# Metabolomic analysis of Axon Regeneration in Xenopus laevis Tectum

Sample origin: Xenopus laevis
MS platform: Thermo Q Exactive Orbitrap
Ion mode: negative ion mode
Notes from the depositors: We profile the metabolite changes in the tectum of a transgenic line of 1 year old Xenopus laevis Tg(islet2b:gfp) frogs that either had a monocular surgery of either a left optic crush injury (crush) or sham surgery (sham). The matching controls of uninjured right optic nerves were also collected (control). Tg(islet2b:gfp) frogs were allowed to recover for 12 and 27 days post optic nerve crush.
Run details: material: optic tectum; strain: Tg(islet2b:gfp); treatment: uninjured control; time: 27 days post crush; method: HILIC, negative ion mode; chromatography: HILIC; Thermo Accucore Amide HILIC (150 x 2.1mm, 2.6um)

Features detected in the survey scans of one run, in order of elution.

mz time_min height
248.9606 2.58 2.4e4
189.9311 2.58 2.3e4
259.8165 2.58 2.3e4
191.8546 2.58 2.1e4
129.9748 2.58 2.0e4
197.8027 2.58 1.9e4
437.6876 2.58 1.8e4
231.9316 2.58 1.5e4
185.8652 2.58 1.5e4
214.8796 2.58 1.4e4
196.9466 2.58 1.4e4
208.9875 2.58 1.2e4
179.9022 2.58 1.2e4
325.1847 2.58 1.1e4
159.8779 2.58 1.0e4
277.1308 2.58 1.0e4
188.9326 2.58 1.0e4
126.8800 2.58 1.0e4
219.0906 2.58 9.4e3
258.9161 2.58 9.3e3
128.8771 2.58 9.1e3
157.8623 2.58 8.8e3
275.8245 2.58 8.6e3
469.7131 2.58 8.5e3
222.8297 2.58 8.3e3
224.8267 2.58 8.0e3
248.8872 2.58 7.9e3
197.8893 2.58 7.6e3
264.9347 2.58 7.5e3
141.8671 2.58 7.4e3
163.8463 2.58 7.1e3
159.8444 2.58 7.1e3
179.8413 2.58 6.9e3
240.8554 2.58 6.7e3
87.7156 2.58 6.7e3
177.8442 2.58 6.6e3
117.0183 2.58 6.5e3
179.9800 2.58 6.4e3
115.0026 2.58 6.3e3
203.8440 2.58 6.1e3
211.8306 2.58 5.9e3
273.8275 2.58 5.8e3
409.1917 2.58 5.7e3
256.8221 2.58 5.7e3
87.7163 2.58 5.6e3
195.8156 2.58 5.5e3
326.8303 2.58 5.5e3
789.4324 2.58 5.4e3
117.0196 2.58 5.2e3
146.9651 2.58 5.2e3
287.1517 2.58 5.1e3
216.8769 2.58 5.1e3
232.7639 2.58 4.9e3
384.9359 2.58 4.9e3
419.2207 2.58 4.5e3
181.8368 2.58 3.9e3
194.9238 2.58 3.8e3
379.1087 2.58 3.7e3
308.1716 2.58 3.5e3
257.0467 2.58 3.3e3
295.9859 2.58 2.2e3
118.9914 2.59 4.7e3
113.0016 2.61 2.6e3
173.8283 2.61 1.9e3
138.8592 2.63 4.1e4
144.9909 2.63 3.2e4
142.8957 2.63 2.3e4
789.4477 2.63 2.9e3
237.7954 2.65 2.0e3
195.9915 2.66 2.5e3
380.1041 2.66 2.4e3
322.0481 2.66 2.4e3
113.9879 2.68 4.8e4
308.9982 2.68 2.0e3
112.9969 2.73 2.9e3
91.8758 2.73 2.0e3
198.8080 2.75 5.7e4
257.8195 2.75 4.1e4
196.8110 2.75 3.9e4
255.8224 2.75 3.7e4
128.9587 2.75 3.6e4
180.9726 2.75 3.5e4
158.8460 2.75 2.5e4
105.9593 2.75 2.2e4
248.9608 2.75 2.1e4
137.0083 2.75 2.1e4
224.8035 2.75 1.6e4
316.9483 2.75 1.3e4
259.8166 2.75 1.3e4
189.9311 2.75 1.1e4
129.9749 2.75 1.1e4
445.6761 2.75 8.1e3
264.9349 2.75 7.1e3
172.0647 2.75 7.1e3
126.8800 2.75 6.9e3
196.9466 2.75 6.5e3
172.0804 2.75 4.7e3
172.1109 2.75 4.6e3
112.9726 2.75 4.3e3
170.9435 2.75 4.0e3
789.4018 2.75 3.1e3
218.0994 2.75 2.6e3
84.9500 2.77 4.3e4
144.9909 2.77 3.9e4
164.0041 2.77 3.3e4
439.6847 2.77 3.1e4
172.0904 2.77 2.8e4
142.8958 2.77 2.7e4
437.6878 2.77 1.3e4
201.1223 2.77 1.3e4
346.1870 2.77 1.0e4
197.8132 2.77 1.0e4
136.9090 2.77 9.2e3
249.0995 2.77 7.7e3
172.1475 2.77 6.3e3
172.1005 2.77 6.0e3
384.9363 2.77 5.2e3
286.0895 2.77 5.1e3
131.0352 2.77 4.5e3
157.0596 2.77 4.1e3
172.0750 2.77 4.0e3
467.7160 2.77 3.7e3
172.0728 2.77 3.7e3
113.0165 2.77 3.6e3
87.7105 2.77 2.3e3
118.0149 2.77 2.1e3
208.8265 2.77 2.0e3
112.9519 2.77 2.0e3
366.0885 2.78 2.1e3
172.0265 2.82 3.5e3
231.9837 2.82 2.8e3
308.1716 2.82 2.2e3
194.9882 2.84 3.3e4
441.6816 2.84 3.1e4
105.9593 2.84 2.3e4
112.9824 2.84 2.2e4
182.9880 2.84 1.4e4
138.0046 2.84 1.3e4
131.0353 2.84 8.3e3
226.9783 2.84 7.6e3
506.7080 2.84 6.1e3
286.0726 2.84 5.5e3
411.6535 2.84 4.5e3
218.0877 2.84 4.2e3
159.0067 2.84 4.0e3
252.0144 2.84 3.7e3
117.0196 2.84 3.6e3
87.7128 2.84 3.5e3
502.7145 2.84 3.3e3
197.8025 2.85 1.5e4
504.7115 2.85 5.6e3
508.7050 2.85 4.2e3
237.7954 2.85 2.0e3
158.8459 2.87 1.8e4
199.8094 2.87 5.5e3
199.7996 2.87 4.7e3
335.9988 2.87 3.3e3
179.8406 2.87 3.1e3
245.7525 2.87 2.2e3
159.8686 2.89 2.4e4
218.0993 2.89 3.9e3
87.7142 2.89 3.2e3
183.9197 2.89 2.7e3
114.0164 2.89 2.5e3
116.0243 2.89 2.4e3
100.9449 2.89 2.3e3
337.9956 2.89 2.1e3
227.8942 2.91 4.0e3
141.8934 2.91 2.5e3
235.9261 2.92 4.7e4
248.9606 2.92 2.0e4
118.0135 2.92 1.4e4
312.7316 2.92 1.3e4
225.8971 2.92 1.2e4
105.0182 2.92 1.1e4
126.8800 2.92 9.6e3
188.9327 2.92 9.3e3
336.8592 2.92 9.1e3
215.8683 2.92 8.3e3
314.7293 2.92 8.1e3
326.8304 2.92 7.8e3
310.7337 2.92 7.5e3
98.9479 2.92 6.0e3
232.7639 2.92 5.8e3
230.7663 2.92 4.9e3
269.7462 2.92 3.9e3
212.8344 2.92 3.7e3
174.9554 2.92 3.3e3
171.8704 2.92 3.1e3
303.9139 2.92 2.8e3
182.8099 2.92 2.7e3
297.8274 2.92 2.4e3
206.8399 2.92 2.1e3
180.8991 2.94 5.1e4
170.8702 2.94 4.0e4
180.9725 2.94 3.3e4
164.0041 2.94 3.2e4
142.8957 2.94 3.0e4
172.8672 2.94 2.9e4
209.8334 2.94 2.7e4
